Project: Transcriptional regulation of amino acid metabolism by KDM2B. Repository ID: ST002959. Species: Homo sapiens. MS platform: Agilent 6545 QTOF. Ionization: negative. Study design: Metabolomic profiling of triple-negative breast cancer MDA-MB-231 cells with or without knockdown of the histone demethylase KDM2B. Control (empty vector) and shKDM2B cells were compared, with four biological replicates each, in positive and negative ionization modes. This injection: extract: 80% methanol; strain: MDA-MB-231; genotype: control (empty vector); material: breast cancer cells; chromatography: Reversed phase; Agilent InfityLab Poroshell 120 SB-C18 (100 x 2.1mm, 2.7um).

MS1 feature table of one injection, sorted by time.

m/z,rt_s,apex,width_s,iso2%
203.034,466,1.1e5,151,-
874.884,466,1.7e5,4,-
667.190,466,1.3e5,3,10
277.050,466,8.2e4,66,-
379.097,466,5.7e4,4,-
189.018,466,5.5e4,14,-
401.079,466,5.4e4,5,-
162.981,466,4.6e4,6,-
271.118,466,4.1e4,9,-
558.214,466,3.9e4,6,42
355.073,467,1.7e5,4,-
202.108,467,1.4e5,3,-
433.017,467,5.9e4,5,20
264.037,467,5.3e4,121,-
391.051,467,3.8e4,5,-
172.097,468,1.8e5,4,-
207.012,468,1.2e5,6,-
301.129,468,4.4e4,110,-
417.044,468,4.0e4,4,-
275.058,468,6.7e4,64,-
815.379,468,6.2e4,5,-
441.228,469,1.4e5,4,31
206.032,469,3.8e4,158,-
159.007,469,9.8e4,9,-
257.103,471,4.3e4,4,-
275.104,471,3.1e5,4,-
329.160,471,5.6e4,8,-
371.230,471,5.5e4,5,-
229.882,471,4.7e4,27,-
313.133,473,1.6e5,4,-
170.832,473,6.0e4,186,-
962.910,473,5.8e4,4,-
315.130,473,4.9e4,3,-
345.143,474,4.8e4,4,-
491.183,475,8.6e4,5,-
99.007,475,4.5e4,31,-
162.981,476,4.3e4,12,-
164.835,476,1.2e5,14,-
229.108,476,8.8e4,21,-
209.003,478,9.6e4,177,-
223.848,478,6.2e4,26,-
911.487,478,5.3e4,5,-
143.070,479,4.7e4,165,-
186.112,481,2.0e5,5,-
295.076,481,7.7e4,4,-
230.103,481,7.3e4,9,-
428.142,481,7.0e4,4,33
333.119,481,7.1e4,5,-
165.020,481,4.0e4,7,-
182.988,482,7.1e4,212,-
542.735,482,4.9e4,4,-
686.281,484,2.9e5,5,10
366.149,484,8.9e4,5,-
846.373,484,2.5e5,4,-
691.711,486,5.2e4,4,-
164.926,487,1.1e5,7,-
179.034,487,6.0e4,33,-
162.981,487,4.2e4,4,-
206.082,488,9.5e4,4,-
525.166,488,9.1e4,4,-
597.332,488,7.4e4,4,-
142.989,488,4.8e4,9,-
236.093,489,1.1e5,4,-
210.999,489,6.9e4,180,-
473.226,491,1.1e5,4,-
340.225,491,6.7e4,4,-
247.118,491,1.5e5,11,-
479.197,491,5.9e4,4,-
138.018,492,3.7e5,6,-
527.215,492,1.6e5,4,6
449.240,493,1.2e5,4,-
188.997,493,5.2e4,25,-
236.999,493,3.7e4,107,-
164.926,494,1.0e5,6,-
257.005,494,5.5e4,34,-
230.103,495,6.7e4,10,-
199.097,495,1.1e5,29,-
223.019,496,1.2e5,59,-
231.050,496,7.8e4,69,-
335.162,496,7.1e4,4,-
311.140,497,1.1e5,4,-
164.034,497,7.2e4,4,-
285.001,497,6.8e4,186,-
165.037,497,3.9e4,3,-
362.209,498,9.0e4,4,-
323.070,498,5.9e4,26,-
207.029,498,4.4e4,30,-
143.070,498,3.9e4,15,-
144.044,500,6.4e4,4,-
223.024,501,2.7e5,4,-
165.018,501,1.3e5,4,-
203.020,502,1.2e5,34,-
131.012,502,7.9e4,12,-
403.556,502,4.1e4,41,-
174.023,502,9.8e4,67,-
99.007,502,4.1e4,12,-
206.033,503,3.8e4,104,-
302.991,503,3.8e4,10,-
321.057,505,4.2e4,14,-
164.835,505,1.1e5,8,-
236.999,505,3.8e4,7,-
273.135,506,8.0e4,27,-
371.059,506,7.6e4,6,-
400.118,506,4.7e4,4,-
244.985,506,1.7e5,134,-
257.103,507,1.3e5,12,-
142.989,507,5.0e4,8,-
238.085,508,4.0e4,4,-
264.088,510,2.0e5,8,-
776.813,510,9.9e4,4,-
458.106,510,1.5e5,4,10
267.010,510,5.5e4,160,-
321.057,511,4.3e4,7,-
257.005,514,5.8e4,8,-
164.926,515,1.1e5,16,-
469.267,516,5.4e4,4,-
157.086,516,5.0e4,6,-
359.171,516,4.7e4,12,-
527.252,517,4.2e4,5,-
130.991,517,8.0e4,3,-
792.877,518,1.7e5,3,-
237.035,518,4.6e4,12,-
236.041,519,3.6e4,28,-
348.192,520,6.5e4,4,-
127.075,520,2.4e5,5,-
347.135,520,1.3e5,5,-
143.070,520,6.7e4,13,-
201.022,520,5.3e4,6,-
188.997,521,4.6e4,30,-
180.988,521,1.1e5,55,-
355.065,522,1.2e5,5,-
99.007,522,4.0e4,19,-
342.239,522,1.1e5,4,-
202.038,522,7.1e4,128,-
759.182,524,1.7e5,5,16
379.087,524,9.7e4,5,-
205.932,524,3.8e4,137,-
267.051,525,2.1e5,4,-
257.103,525,1.3e5,14,-
303.027,525,3.9e4,5,-
223.019,526,1.2e5,129,-
347.135,527,2.1e5,4,5
986.967,527,1.2e5,4,-
197.081,527,3.8e4,11,-
224.918,531,1.6e5,41,-
364.188,531,1.5e5,4,-
270.117,531,4.1e4,4,-
188.997,532,4.7e4,6,-
566.310,533,1.9e5,4,6
173.045,533,8.2e4,7,-
142.989,533,4.7e4,23,-
387.010,533,3.7e4,86,-
721.297,534,4.5e4,4,-
458.106,536,2.1e5,5,9
166.014,536,4.2e4,6,-
226.994,536,1.4e5,8,-
192.989,536,1.2e5,132,-
374.212,537,1.0e5,5,-
222.077,537,4.0e4,7,-
336.994,537,3.7e4,47,-
229.108,538,1.4e5,7,-
164.835,538,1.2e5,29,-
256.155,539,6.1e4,5,-
274.112,540,1.2e5,5,-
173.081,540,8.9e4,8,-
231.005,540,6.9e4,5,-
642.785,541,3.7e5,4,-
137.023,541,2.0e5,6,-
264.037,541,5.9e4,31,-
287.114,541,4.4e4,27,-
227.092,541,1.2e5,2,-
479.197,541,7.7e4,4,-
315.145,544,9.3e4,7,-
303.007,544,4.7e4,10,-
372.156,544,3.7e4,13,-
379.097,544,1.5e5,5,-
534.293,544,6.4e4,4,-
191.034,544,4.3e4,3,-
697.344,545,6.9e4,5,-
186.998,545,5.1e4,69,-
264.088,546,6.2e4,2,-
176.997,547,1.4e5,182,-
712.311,547,1.2e5,5,-
171.102,547,3.7e4,6,-
231.087,548,1.1e5,6,-
281.005,548,3.7e4,6,-
560.233,549,2.9e5,5,-
342.239,549,8.0e4,4,-
616.242,549,5.0e4,7,-
188.997,550,4.2e4,24,-
478.243,550,7.3e4,4,28
1078.046,551,5.6e4,4,-
289.129,551,6.0e4,6,-
164.835,552,8.7e4,3,-
349.177,552,5.1e4,7,-
513.156,553,1.2e5,6,-
239.092,553,5.0e4,3,-
143.070,553,4.1e4,8,-
100.075,554,4.7e4,6,-
307.041,554,3.2e5,94,-
192.048,554,5.4e4,4,-
179.014,554,4.7e4,60,-
313.012,554,3.7e4,4,-
276.992,555,3.1e5,150,-
247.000,555,2.2e5,79,-
173.081,555,1.4e5,11,-
293.007,555,7.8e4,136,-
283.021,555,5.3e4,99,-
256.155,555,5.1e4,7,-
795.318,555,4.0e4,6,-
353.024,555,4.0e4,36,-
99.007,556,4.0e4,21,-
759.182,557,2.6e5,5,20
180.899,558,9.8e4,3,-
351.008,558,8.4e4,28,-
259.118,558,4.7e4,24,-
98.948,558,4.2e4,4,-
353.049,560,4.9e4,5,-
164.835,561,8.9e4,4,-
180.988,561,8.8e4,7,-
513.156,562,1.6e5,6,-
286.996,562,9.3e4,125,-
99.007,562,3.9e4,11,-
297.036,562,3.7e4,77,-
258.171,563,8.3e4,5,-
419.089,563,5.7e4,7,-
243.123,564,6.6e4,9,-
345.086,564,5.6e4,4,-
375.100,564,5.3e4,5,-
283.000,564,5.2e4,6,-
754.854,564,3.9e4,5,-
273.125,564,3.9e4,3,-
343.140,564,3.5e5,4,-
283.021,564,5.5e4,4,-
299.016,564,5.3e4,233,-
364.188,565,3.8e5,4,3
479.160,565,8.2e4,4,-
400.164,565,3.9e4,5,-
244.155,566,3.7e4,5,-
179.034,566,5.1e4,10,-
1051.530,568,1.6e5,5,-
200.128,568,1.4e5,6,-
317.006,568,7.4e4,200,-
315.145,568,7.3e4,6,-
273.135,568,4.0e4,6,-
206.988,569,7.2e4,107,-
609.260,569,1.7e5,5,-
281.005,570,4.1e4,5,-
188.997,571,4.1e4,5,-
343.089,572,2.8e5,5,36
144.991,572,1.1e5,163,-
375.100,572,1.0e5,5,-
237.035,572,6.7e4,73,-
373.084,572,1.7e5,5,-
228.990,572,1.3e5,97,-
451.025,572,5.0e4,7,-
659.223,572,4.4e4,5,-
703.211,572,4.3e4,4,15
273.125,573,5.4e4,3,-
209.003,573,1.5e5,108,-
387.078,573,1.4e5,5,38
283.021,573,6.4e4,10,-
379.097,574,2.4e5,6,-
258.171,574,6.6e4,5,-
281.045,576,4.1e4,17,-
271.118,577,4.6e4,38,-
361.150,578,5.7e4,5,-
343.140,578,3.7e4,6,-
317.124,579,3.7e4,8,-
195.031,579,9.0e4,8,-
99.007,579,3.8e4,16,-
866.355,580,7.4e4,5,-
334.997,580,6.1e4,107,-
438.134,581,5.6e4,4,-
477.273,582,3.3e5,4,5
257.140,582,7.3e4,14,-
243.123,582,1.4e5,8,-
255.026,582,1.3e5,127,-
331.023,582,5.7e4,141,-
164.926,583,1.0e5,22,-
294.982,583,4.3e4,22,-
287.032,584,8.2e4,5,-
269.005,584,5.9e4,182,-
241.010,584,2.7e5,209,-
914.468,584,9.6e4,5,-
891.464,585,2.0e5,5,-
191.034,585,5.1e4,2,-
909.455,585,5.0e4,5,-
956.488,585,4.0e4,5,-
333.018,587,1.1e5,54,-
361.150,587,5.4e4,6,-
408.124,587,5.2e4,4,-
387.010,587,4.1e4,39,-
256.155,588,8.2e4,5,-
885.867,588,6.0e4,4,-
801.835,589,4.4e4,6,-
231.050,590,1.0e5,38,-
245.140,590,4.0e4,5,-
229.108,590,5.3e4,15,-
359.135,591,4.1e4,5,-
165.018,591,4.7e4,4,-
157.050,592,4.5e4,84,-
213.113,593,6.0e4,6,-
231.123,594,2.2e5,5,-
289.012,594,7.3e4,157,-
145.086,594,1.9e5,4,-
164.835,595,1.2e5,26,-
336.193,595,7.8e4,4,-
188.932,595,3.9e4,10,-
383.161,595,5.4e4,4,-
99.007,596,3.8e4,7,-
125.096,597,7.7e4,5,-
361.150,598,5.7e4,5,-
243.006,598,3.8e4,63,-
379.143,599,5.3e4,5,-
825.920,600,1.5e5,4,-
371.059,600,8.8e4,39,-
285.016,600,5.2e4,28,-
209.003,601,1.3e5,104,-
257.140,601,7.2e4,6,-
334.997,601,6.4e4,9,-
245.139,601,5.4e4,5,-
206.033,601,3.8e4,7,-
345.038,602,3.8e4,31,-
249.021,603,2.5e5,97,-
237.077,603,2.1e5,5,-
375.029,603,9.7e4,6,-
286.996,603,8.0e4,6,-
324.993,603,6.2e4,35,-
267.010,603,4.9e4,18,-
419.016,603,3.7e4,65,-
421.037,603,3.3e5,5,11
434.083,603,5.5e4,5,-
498.980,603,4.2e4,5,-
483.008,603,4.1e4,6,-
245.002,604,1.2e5,92,-
315.028,604,7.7e4,165,-
331.022,604,6.4e4,19,-
466.166,604,4.4e4,4,-
310.002,604,3.8e4,99,-
319.002,604,1.3e5,116,-
411.008,604,9.8e4,6,-
269.042,604,6.1e4,9,-
279.007,605,1.9e5,48,-
349.013,605,9.0e4,243,-
210.999,605,5.1e4,74,-
451.023,605,4.5e4,80,-
188.997,605,4.2e4,16,-
437.008,605,4.1e4,81,-
605.331,605,4.0e4,3,-
295.021,605,4.4e4,24,-
285.134,605,4.0e4,17,-
379.003,607,3.9e4,31,-
803.842,607,4.4e4,5,-
203.128,608,8.3e4,6,-
281.046,608,3.9e4,3,-
173.045,609,9.0e4,153,-
259.118,609,5.8e4,6,-
490.088,609,2.3e5,4,43
476.093,609,2.2e5,4,8
901.437,609,7.5e4,3,-
325.012,609,6.6e4,24,-
508.032,609,5.0e4,4,-
522.101,609,4.4e4,4,-
390.239,610,5.4e4,4,-
376.134,610,4.9e4,4,-
255.026,611,1.5e5,54,-
265.011,611,5.4e4,4,-
479.167,612,6.2e4,4,-
448.154,612,8.3e4,5,-
194.045,613,2.3e5,4,-
243.123,613,1.9e5,5,-
880.408,613,6.3e4,4,-
526.132,613,5.9e4,5,-
253.010,614,8.8e4,90,-
461.167,614,5.4e4,5,-
257.140,615,1.7e5,9,-
299.150,615,3.8e4,18,-
157.050,616,4.9e4,21,-
245.103,617,5.0e4,7,-
949.408,618,4.9e4,4,19
938.420,618,4.1e4,3,-
297.036,618,4.1e4,56,-
448.154,619,7.5e4,5,-
324.993,619,6.2e4,4,-
215.092,619,3.6e4,18,-
268.985,622,9.2e4,43,-
249.032,622,2.8e5,3,-
345.038,622,3.8e4,8,-
281.005,623,5.7e4,10,-
379.040,623,4.3e4,9,-
267.091,623,1.3e5,5,-
177.018,623,1.0e5,6,-
265.010,624,5.7e4,4,-
229.108,625,6.6e4,5,-
1172.596,625,5.4e4,4,-
207.029,625,4.2e4,7,-
245.103,627,2.1e5,5,-
259.118,627,4.0e4,14,-
157.015,628,4.4e4,7,-
